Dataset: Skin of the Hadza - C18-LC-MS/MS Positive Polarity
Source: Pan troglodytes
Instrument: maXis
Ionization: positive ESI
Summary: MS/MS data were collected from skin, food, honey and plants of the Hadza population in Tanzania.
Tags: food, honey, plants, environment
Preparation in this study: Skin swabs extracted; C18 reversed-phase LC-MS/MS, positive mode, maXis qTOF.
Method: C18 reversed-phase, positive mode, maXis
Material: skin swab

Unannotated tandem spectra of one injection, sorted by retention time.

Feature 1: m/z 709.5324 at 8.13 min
125.1314 (16%); 171.2153 (19%); 175.1361 (15%); 253.2945 (17%); 254.2943 (15%); 311.3235 (23%); 312.2675 (19%); 312.3292 (14%); 337.1133 (15%); 351.7538 (16%); 366.2525 (14%); 386.1802 (15%); 431.3976 (15%); 447.2960 (14%); 504.4633 (14%); 506.1794 (14%); 517.6274 (14%); 705.5219 (15%); 706.4824 (15%); 707.0567 (14%); 707.5583 (30%); 709.5279 (100%)

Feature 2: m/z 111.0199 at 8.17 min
88.0020 (41%); 89.0045 (56%); 97.0079 (49%); 100.0147 (100%); 100.9538 (32%); 103.8975 (33%); 108.0233 (32%)

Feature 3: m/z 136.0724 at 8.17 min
117.9589 (25%); 136.0711 (100%)

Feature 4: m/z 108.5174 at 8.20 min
95.6672 (100%)

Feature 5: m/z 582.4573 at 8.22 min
99.1164 (48%); 128.9498 (57%); 134.0980 (47%); 136.0714 (43%); 155.1758 (50%); 160.9118 (42%); 175.0977 (50%); 177.1107 (43%); 212.0907 (57%); 219.0908 (51%); 222.0850 (45%); 239.1591 (56%); 286.9466 (50%); 323.2200 (43%); 354.1255 (46%); 367.7531 (40%); 429.2859 (46%); 507.2803 (45%); 538.4363 (57%); 565.4225 (67%); 565.4681 (41%); 582.4509 (100%)

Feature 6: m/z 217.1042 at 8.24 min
80.9474 (82%); 88.0579 (70%); 156.8570 (10%); 158.0745 (100%); 174.9504 (78%); 176.1173 (72%); 193.0077 (78%); 200.1350 (58%); 200.1547 (24%); 201.1066 (60%); 203.0964 (76%)

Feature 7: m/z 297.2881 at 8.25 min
109.1025 (40%); 156.8944 (27%); 161.0127 (23%); 164.0951 (29%); 184.8931 (22%); 185.8821 (17%); 197.1703 (35%); 227.1055 (32%); 230.0060 (25%); 233.2679 (19%); 233.9030 (27%); 233.9790 (18%); 240.2519 (38%); 253.1383 (28%); 253.2332 (27%); 254.2847 (19%); 280.1639 (20%); 281.0898 (31%); 282.0840 (36%); 295.2162 (29%); 295.2777 (22%); 297.2887 (100%)

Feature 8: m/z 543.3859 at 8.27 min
181.0082 (11%); 200.9854 (12%); 218.1559 (11%); 225.0726 (8%); 233.0524 (10%); 250.9887 (8%); 284.8120 (9%); 304.7996 (9%); 325.1351 (8%); 326.7863 (13%); 360.3219 (10%); 400.7476 (9%); 406.3351 (9%); 410.4896 (10%); 410.8683 (10%); 411.8724 (8%); 481.0998 (12%); 495.3991 (9%); 498.9456 (8%); 540.3572 (30%); 541.2866 (10%); 543.3821 (100%)

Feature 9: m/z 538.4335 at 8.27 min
113.1326 (62%); 144.0781 (38%); 152.0439 (46%); 155.0545 (53%); 155.0990 (47%); 172.0983 (45%); 196.0802 (47%); 283.1770 (37%); 336.9249 (43%); 361.3530 (41%); 377.3401 (42%); 381.2729 (46%); 403.8781 (35%); 438.4045 (36%); 449.3833 (45%); 457.3077 (39%); 471.2041 (36%); 521.4521 (43%); 536.4452 (39%); 536.4993 (57%); 536.5173 (43%); 538.4278 (100%)

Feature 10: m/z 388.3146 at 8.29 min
82.9458 (15%); 86.1006 (14%); 105.0701 (11%); 125.0379 (18%); 133.0892 (20%); 162.9027 (12%); 177.1134 (22%); 184.8805 (12%); 229.0812 (11%); 230.9900 (18%); 285.8128 (17%); 287.1757 (9%); 287.7589 (13%); 302.7309 (13%); 339.3400 (14%); 342.3180 (19%); 345.1551 (15%); 350.1819 (13%); 371.2270 (20%); 386.3012 (19%); 386.3520 (12%); 388.3151 (100%)

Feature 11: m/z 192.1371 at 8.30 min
91.0570 (37%); 100.0728 (35%); 119.0460 (31%); 163.1109 (45%); 174.1072 (41%); 175.0898 (43%); 192.1363 (100%)

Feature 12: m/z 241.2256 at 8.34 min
111.1157 (30%); 158.0995 (10%); 160.9093 (21%); 180.1533 (11%); 184.8940 (52%); 198.0982 (34%); 198.2214 (23%); 213.1081 (34%); 223.1113 (23%); 241.2281 (100%)

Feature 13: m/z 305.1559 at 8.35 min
90.9773 (25%); 107.9716 (12%); 163.9092 (11%); 166.0978 (13%); 175.9563 (24%); 217.1410 (22%); 219.1673 (24%); 235.1330 (6%); 238.9009 (20%); 249.1275 (13%); 258.1513 (13%); 269.8707 (13%); 289.2785 (15%); 303.1738 (20%); 305.1553 (100%)

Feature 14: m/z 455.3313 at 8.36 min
82.9458 (26%); 99.1124 (23%); 129.0965 (18%); 135.0829 (22%); 148.9633 (24%); 160.9370 (22%); 180.9707 (21%); 184.8886 (20%); 187.1039 (20%); 226.1058 (21%); 227.0665 (23%); 241.9281 (21%); 243.8337 (20%); 323.1735 (19%); 401.2412 (20%); 415.3578 (21%); 421.3029 (18%); 437.4309 (25%); 445.3462 (21%); 449.1641 (20%); 453.2267 (24%); 455.3315 (100%)

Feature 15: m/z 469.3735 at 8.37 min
95.0847 (31%); 111.1136 (33%); 123.0120 (26%); 145.0750 (29%); 175.1082 (26%); 186.1017 (29%); 202.0550 (38%); 220.1691 (21%); 223.9703 (25%); 235.9477 (25%); 237.1801 (35%); 242.9497 (23%); 262.1147 (22%); 271.1165 (29%); 287.1667 (30%); 287.2093 (45%); 301.2257 (34%); 332.2177 (27%); 333.1497 (33%); 384.2992 (24%); 467.3064 (33%); 469.3770 (100%)

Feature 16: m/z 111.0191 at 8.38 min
97.0137 (93%); 97.9500 (66%); 98.0110 (91%); 100.0120 (96%); 102.9391 (30%); 105.0538 (9%); 106.0158 (71%); 108.9406 (36%); 109.0153 (100%)

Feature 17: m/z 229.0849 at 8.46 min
105.0334 (27%); 119.9790 (14%); 123.0208 (16%); 151.0364 (82%); 173.0646 (16%); 175.0818 (12%); 176.9414 (15%); 178.0698 (14%); 181.9751 (9%); 190.1238 (18%); 191.0652 (3%); 200.0169 (7%); 214.1077 (11%); 229.0849 (100%)

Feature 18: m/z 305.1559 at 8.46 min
113.0591 (15%); 119.0054 (4%); 184.8940 (12%); 185.8821 (14%); 193.1789 (14%); 202.1341 (10%); 203.1077 (1%); 207.1225 (12%); 238.0811 (8%); 246.1364 (15%); 249.1306 (9%); 258.1321 (9%); 262.9812 (12%); 303.1046 (8%); 305.1578 (100%)

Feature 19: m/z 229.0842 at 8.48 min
94.0676 (16%); 104.0232 (5%); 105.0325 (48%); 108.0449 (23%); 114.0925 (13%); 147.9894 (12%); 148.0867 (12%); 151.0399 (56%); 160.0780 (14%); 172.0867 (14%); 199.1237 (16%); 211.1304 (13%); 214.1286 (13%); 229.0843 (100%)

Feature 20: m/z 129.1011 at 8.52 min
88.0822 (4%); 110.0786 (10%); 112.0818 (5%); 118.0141 (16%); 129.1012 (100%)

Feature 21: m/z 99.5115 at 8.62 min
99.0748 (44%); 99.0946 (53%); 99.5119 (100%); 99.9773 (9%)

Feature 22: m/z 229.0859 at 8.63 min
92.9755 (14%); 105.0316 (11%); 107.0583 (15%); 108.0955 (2%); 120.9763 (2%); 125.0979 (15%); 135.1221 (17%); 145.9695 (15%); 148.0837 (11%); 149.0774 (10%); 151.0387 (17%); 163.9676 (15%); 168.0560 (19%); 182.9741 (14%); 184.8940 (17%); 186.9815 (14%); 187.0902 (9%); 210.1492 (11%); 211.1303 (13%); 229.0828 (100%)

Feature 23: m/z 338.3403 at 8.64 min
95.0866 (10%); 100.0796 (7%); 107.9674 (7%); 111.1145 (12%); 114.0903 (6%); 121.1010 (8%); 125.0946 (7%); 125.1357 (7%); 126.1296 (6%); 135.1170 (10%); 141.1293 (7%); 142.1230 (12%); 163.1486 (13%); 211.1823 (7%); 224.0774 (6%); 254.2517 (7%); 282.2780 (6%); 296.3444 (7%); 303.3021 (11%); 321.3134 (13%); 336.3177 (6%); 338.3393 (100%)

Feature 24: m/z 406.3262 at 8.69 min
81.0196 (19%); 96.9255 (15%); 98.9185 (14%); 113.1314 (16%); 154.0558 (21%); 157.1210 (18%); 182.1870 (19%); 206.1107 (15%); 209.0756 (16%); 221.1732 (20%); 250.1797 (20%); 293.1768 (14%); 319.1755 (18%); 348.3276 (19%); 350.3826 (21%); 362.3489 (20%); 365.1040 (18%); 389.3040 (16%); 389.8534 (19%); 390.3364 (15%); 391.3072 (15%); 406.3277 (100%)

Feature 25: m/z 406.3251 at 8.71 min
83.0200 (10%); 149.0215 (10%); 155.0865 (11%); 178.8745 (12%); 188.9904 (16%); 200.9486 (10%); 220.1690 (9%); 221.1640 (15%); 223.1200 (10%); 238.1884 (13%); 250.1765 (13%); 266.0854 (14%); 296.8614 (10%); 305.2404 (14%); 360.3262 (28%); 362.3445 (10%); 365.3489 (15%); 365.3965 (13%); 404.2294 (10%); 404.2955 (13%); 404.3374 (10%); 406.3290 (100%)

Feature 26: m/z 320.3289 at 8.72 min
94.0618 (53%); 109.1024 (63%); 134.9950 (44%); 152.1434 (52%); 154.0508 (48%); 163.1413 (70%); 179.1725 (55%); 180.0411 (48%); 180.1696 (89%); 194.1874 (100%); 195.1976 (77%); 205.1556 (41%); 207.9760 (33%); 231.0835 (48%); 236.2347 (69%); 250.2489 (75%); 250.2709 (43%); 252.8737 (86%); 290.1514 (91%); 293.1359 (18%); 297.0567 (36%); 305.2716 (36%)

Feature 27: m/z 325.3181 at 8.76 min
84.0886 (21%); 90.9753 (17%); 99.0946 (18%); 111.1177 (20%); 125.0178 (17%); 134.0657 (23%); 139.1405 (17%); 158.9706 (26%); 167.0471 (17%); 196.1608 (17%); 211.1389 (24%); 232.0002 (18%); 237.1646 (20%); 256.0598 (17%); 279.0068 (19%); 282.3042 (18%); 286.2833 (16%); 302.8241 (22%); 306.8925 (14%); 308.7098 (17%); 315.7005 (17%); 325.3199 (100%)

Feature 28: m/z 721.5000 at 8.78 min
117.0914 (19%); 215.1387 (26%); 233.1782 (28%); 243.1231 (17%); 262.1950 (23%); 285.8092 (24%); 340.2193 (23%); 439.2031 (26%); 489.0425 (18%); 495.2652 (41%); 607.3906 (47%); 608.4128 (18%); 637.5851 (17%); 640.7317 (19%); 663.4512 (42%); 685.4258 (44%); 718.0285 (44%); 718.5081 (19%); 719.0198 (17%); 719.4772 (18%); 719.5197 (45%); 721.5005 (100%)

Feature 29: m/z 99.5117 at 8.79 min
81.0876 (5%); 94.8328 (5%); 99.5126 (100%)

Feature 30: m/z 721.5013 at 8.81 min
132.9882 (28%); 234.2313 (23%); 254.1101 (31%); 255.1285 (25%); 301.2415 (25%); 383.1240 (37%); 439.2021 (50%); 440.2029 (27%); 446.3409 (24%); 452.7736 (32%); 494.0764 (28%); 496.3284 (28%); 497.2679 (31%); 551.3387 (32%); 574.8738 (39%); 581.2217 (24%); 607.3828 (33%); 608.4422 (29%); 663.4661 (94%); 670.1502 (26%); 685.4327 (67%); 721.5010 (100%)

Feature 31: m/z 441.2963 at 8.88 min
90.9791 (23%); 124.0837 (16%); 135.1175 (23%); 189.0123 (17%); 206.1935 (16%); 212.0933 (21%); 224.0815 (22%); 250.2551 (15%); 254.1038 (15%); 255.0872 (22%); 265.1683 (18%); 278.2036 (19%); 315.1488 (16%); 321.3137 (16%); 377.3249 (18%); 389.7085 (25%); 391.2087 (26%); 399.2187 (17%); 401.2139 (20%); 439.3725 (28%); 439.4015 (19%); 441.3008 (100%)

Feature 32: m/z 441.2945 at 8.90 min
85.0357 (12%); 107.9653 (20%); 115.0735 (13%); 161.0201 (18%); 177.0576 (15%); 194.1970 (17%); 253.8756 (15%); 266.1275 (17%); 303.0766 (17%); 315.1567 (16%); 323.1946 (13%); 326.1609 (15%); 352.6798 (17%); 369.3520 (16%); 371.1653 (21%); 389.6974 (14%); 390.7081 (21%); 402.3568 (17%); 429.2607 (16%); 439.2787 (13%); 439.3394 (22%); 441.2977 (100%)

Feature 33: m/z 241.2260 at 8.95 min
85.1017 (31%); 95.0827 (32%); 172.0929 (25%); 175.0317 (29%); 184.8939 (33%); 198.2171 (27%); 199.1123 (21%); 200.0983 (22%); 202.8639 (17%); 205.9594 (36%); 217.0061 (24%); 241.2253 (100%)

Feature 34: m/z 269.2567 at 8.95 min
101.0596 (20%); 109.0733 (42%); 122.0940 (52%); 165.1612 (36%); 184.1080 (34%); 185.1048 (36%); 186.1178 (33%); 189.0040 (35%); 211.1216 (19%); 222.1262 (22%); 222.1617 (27%); 226.1465 (36%); 226.2461 (28%); 228.8734 (32%); 230.0992 (18%); 269.2560 (100%)

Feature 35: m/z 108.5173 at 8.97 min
86.1854 (100%)

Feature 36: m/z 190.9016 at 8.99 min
89.9843 (63%); 91.0531 (53%); 94.8908 (6%); 104.0069 (63%); 105.9584 (21%); 108.9052 (50%); 118.0572 (100%); 118.0723 (20%); 119.0506 (79%); 130.0855 (76%); 147.0524 (41%); 148.0885 (44%); 149.9257 (61%); 151.0720 (56%); 175.1264 (50%)

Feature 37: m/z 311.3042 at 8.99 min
82.9421 (41%); 94.0637 (59%); 135.0458 (71%); 139.1451 (61%); 140.0425 (68%); 161.0961 (46%); 195.1818 (60%); 203.0933 (51%); 213.1979 (55%); 221.9988 (71%); 224.1487 (61%); 239.1435 (45%); 242.1784 (79%); 252.9609 (72%); 264.0396 (46%); 266.2767 (52%); 268.2915 (63%); 273.1169 (52%); 293.1936 (48%); 294.2840 (55%); 295.2398 (40%); 311.3047 (100%)

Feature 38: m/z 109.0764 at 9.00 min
92.0499 (15%); 100.0130 (17%); 109.0746 (100%)

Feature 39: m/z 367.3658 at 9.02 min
97.0626 (26%); 117.0849 (27%); 164.1534 (24%); 181.0909 (19%); 183.1462 (23%); 185.8846 (21%); 197.0026 (22%); 198.0980 (23%); 199.9633 (40%); 213.1921 (20%); 215.1590 (19%); 224.0772 (42%); 235.2395 (20%); 252.1457 (23%); 256.1329 (24%); 285.2984 (26%); 323.2482 (21%); 333.9808 (20%); 348.2866 (23%); 365.1490 (40%); 365.3496 (32%); 367.3677 (100%)

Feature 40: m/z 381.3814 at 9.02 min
107.9673 (25%); 135.1174 (30%); 149.1307 (24%); 154.1199 (28%); 191.1850 (28%); 199.1824 (25%); 201.9672 (24%); 208.8139 (29%); 226.9464 (24%); 231.1469 (27%); 240.2269 (25%); 250.1481 (24%); 260.1482 (26%); 264.9255 (25%); 267.2443 (26%); 303.2981 (34%); 337.3256 (24%); 338.3389 (59%); 348.2829 (24%); 350.2894 (25%); 379.3638 (42%); 381.3800 (100%)

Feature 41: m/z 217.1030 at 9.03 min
80.9456 (24%); 82.9421 (11%); 108.1016 (1%); 114.0882 (1%); 130.8348 (1%); 131.0851 (9%); 160.0804 (15%); 165.0973 (9%); 177.0814 (8%); 217.1044 (100%)

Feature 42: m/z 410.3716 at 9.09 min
87.9795 (26%); 97.0625 (20%); 107.9652 (19%); 184.1808 (18%); 197.2175 (19%); 206.1877 (20%); 210.1837 (17%); 223.1199 (17%); 226.9524 (18%); 276.1216 (21%); 286.9058 (17%); 310.3362 (17%); 333.1783 (18%); 338.3453 (26%); 341.3092 (20%); 348.3260 (17%); 349.3671 (21%); 363.3621 (16%); 368.3667 (19%); 376.3215 (27%); 378.3406 (20%); 410.3734 (100%)

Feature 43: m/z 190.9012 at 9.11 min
110.1119 (20%); 111.9323 (16%); 119.0488 (48%); 130.0832 (100%); 131.0806 (43%); 133.0707 (53%); 136.0852 (35%); 144.9982 (32%)

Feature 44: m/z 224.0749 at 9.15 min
114.9477 (31%); 124.0349 (20%); 124.9400 (26%); 143.9586 (28%); 148.9729 (19%); 152.0437 (37%); 161.9650 (29%); 163.1056 (35%); 166.0976 (29%); 167.0959 (25%); 173.1194 (31%); 179.9716 (28%); 207.1022 (30%); 207.1680 (12%); 208.0331 (22%); 224.0747 (100%)

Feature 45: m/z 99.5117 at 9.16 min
99.0541 (100%); 99.0787 (29%); 99.5101 (50%)

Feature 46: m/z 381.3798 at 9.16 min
90.9753 (32%); 100.0885 (41%); 112.0775 (30%); 121.1096 (46%); 144.1089 (33%); 162.0232 (30%); 163.1437 (32%); 192.9190 (31%); 206.0963 (30%); 226.9494 (30%); 243.9483 (37%); 253.8882 (46%); 264.9319 (32%); 268.1128 (31%); 283.2769 (30%); 295.1611 (50%); 324.3034 (32%); 338.1430 (38%); 338.3416 (46%); 379.1892 (49%); 379.3675 (34%); 381.3783 (100%)

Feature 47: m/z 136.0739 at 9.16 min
117.9535 (19%); 136.0716 (100%)

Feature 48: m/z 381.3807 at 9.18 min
90.9791 (21%); 107.9714 (29%); 109.1003 (27%); 111.1156 (28%); 135.1151 (21%); 147.0620 (32%); 152.1172 (25%); 177.0708 (34%); 179.1138 (25%); 179.1803 (22%); 182.8933 (25%); 200.8582 (30%); 215.9821 (24%); 241.0442 (21%); 334.1988 (22%); 338.3399 (55%); 340.3556 (25%); 341.3642 (24%); 363.3086 (30%); 379.1853 (22%); 379.3690 (53%); 381.3831 (100%)

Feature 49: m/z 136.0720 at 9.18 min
135.0019 (41%); 135.0920 (41%); 136.0215 (50%); 136.0504 (54%); 136.0752 (100%); 136.1088 (35%); 136.1431 (17%)

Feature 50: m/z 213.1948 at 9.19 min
103.0338 (51%); 114.0627 (61%); 117.9751 (79%); 119.0616 (47%); 120.0843 (55%); 140.0401 (36%); 152.0339 (46%); 156.0511 (40%); 164.9363 (42%); 169.0910 (45%); 169.1194 (25%); 170.1500 (13%); 171.9807 (21%); 176.9888 (64%); 185.9713 (51%); 195.1277 (67%); 197.1086 (27%); 198.1120 (62%); 213.1948 (100%)

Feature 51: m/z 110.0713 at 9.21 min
83.0580 (25%); 96.0661 (21%); 97.0077 (19%); 110.0698 (100%)

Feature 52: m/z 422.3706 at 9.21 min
90.9772 (27%); 133.9804 (24%); 147.0523 (24%); 158.0918 (29%); 158.9604 (24%); 167.0342 (33%); 180.8074 (26%); 184.0540 (28%); 193.1510 (27%); 204.1287 (23%); 217.0704 (25%); 224.2349 (29%); 226.9496 (49%); 233.1856 (23%); 242.1257 (22%); 280.9660 (24%); 320.9181 (24%); 333.3102 (27%); 348.3215 (32%); 363.2143 (25%); 377.3130 (27%); 422.3694 (100%)

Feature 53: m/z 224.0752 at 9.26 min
107.9652 (24%); 114.9541 (44%); 119.0876 (59%); 123.0802 (10%); 124.9333 (26%); 141.0323 (44%); 152.0362 (54%); 163.1132 (38%); 165.1815 (12%); 167.0393 (4%); 174.9080 (50%); 181.9775 (29%); 182.1868 (38%); 224.0774 (100%)

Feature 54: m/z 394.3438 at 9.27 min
119.1462 (3%); 134.0940 (5%); 195.0623 (3%); 197.0667 (3%); 224.2111 (3%); 226.9482 (6%); 242.8502 (3%); 252.1740 (2%); 256.9544 (2%); 261.2588 (3%); 273.0773 (3%); 302.2463 (4%); 313.2077 (2%); 322.2479 (6%); 323.2555 (7%); 331.1924 (3%); 350.3759 (4%); 353.3434 (2%); 367.7220 (3%); 378.3490 (3%); 392.3653 (4%); 394.3462 (100%)

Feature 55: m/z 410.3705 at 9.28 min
81.0249 (10%); 95.0845 (13%); 122.1028 (16%); 155.1161 (10%); 200.8554 (9%); 237.1644 (12%); 250.1889 (18%); 303.3119 (12%); 331.2938 (12%); 345.2801 (12%); 348.3212 (20%); 349.3299 (10%); 350.3362 (10%); 363.3014 (10%); 368.3589 (10%); 371.1689 (10%); 376.3203 (20%); 377.3222 (16%); 378.3237 (11%); 393.3324 (20%); 393.3562 (13%); 410.3694 (100%)

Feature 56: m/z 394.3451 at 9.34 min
172.1189 (3%); 174.9921 (4%); 189.0695 (3%); 224.8754 (4%); 225.0752 (3%); 226.9529 (4%); 227.2159 (4%); 281.2326 (5%); 289.1766 (3%); 294.2668 (3%); 295.2294 (3%); 308.0043 (4%); 313.3308 (4%); 322.2473 (6%); 323.2667 (12%); 324.2594 (3%); 348.2790 (6%); 349.3484 (6%); 354.7986 (3%); 392.2197 (3%); 392.3597 (6%); 394.3450 (100%)

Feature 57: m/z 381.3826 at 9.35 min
107.9673 (24%); 127.0869 (26%); 155.1780 (26%); 216.0259 (28%); 226.9495 (49%); 239.1280 (30%); 252.8817 (23%); 255.2363 (23%); 269.2501 (24%); 282.0768 (24%); 295.2738 (22%); 299.1022 (33%); 311.1176 (22%); 320.3413 (24%); 338.3391 (66%); 338.3691 (25%); 363.3013 (33%); 364.3252 (26%); 364.3518 (23%); 365.3050 (23%); 379.3694 (35%); 381.3813 (100%)

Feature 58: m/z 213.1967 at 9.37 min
94.0694 (28%); 120.0769 (11%); 135.1058 (20%); 170.0977 (16%); 170.1889 (13%); 171.0979 (16%); 172.0771 (11%); 172.8892 (9%); 194.9984 (14%); 195.1206 (10%); 199.0112 (13%); 199.1150 (6%); 202.1649 (18%); 213.1973 (100%)

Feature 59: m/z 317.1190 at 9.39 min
80.9068 (33%); 80.9462 (28%); 150.0619 (31%); 152.0485 (35%); 160.0023 (16%); 177.0522 (51%); 185.0722 (26%); 197.0611 (29%); 201.8597 (30%); 204.9903 (26%); 215.1472 (32%); 230.1473 (44%); 232.1150 (39%); 257.1328 (33%); 257.1647 (11%); 263.1034 (9%); 270.9524 (33%); 272.1187 (9%); 288.1497 (30%); 299.1950 (32%); 315.1442 (38%); 317.1180 (100%)

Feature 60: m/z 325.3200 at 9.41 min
83.0851 (15%); 85.0998 (9%); 87.0477 (14%); 90.9753 (12%); 101.0685 (10%); 125.1378 (14%); 140.0424 (8%); 158.9641 (20%); 189.0586 (14%); 199.1795 (8%); 200.1825 (10%); 212.0729 (12%); 212.1192 (9%); 212.2350 (8%); 235.8923 (12%); 241.2324 (8%); 252.2750 (13%); 263.8747 (9%); 303.1041 (10%); 308.3033 (9%); 323.3016 (8%); 325.3210 (100%)
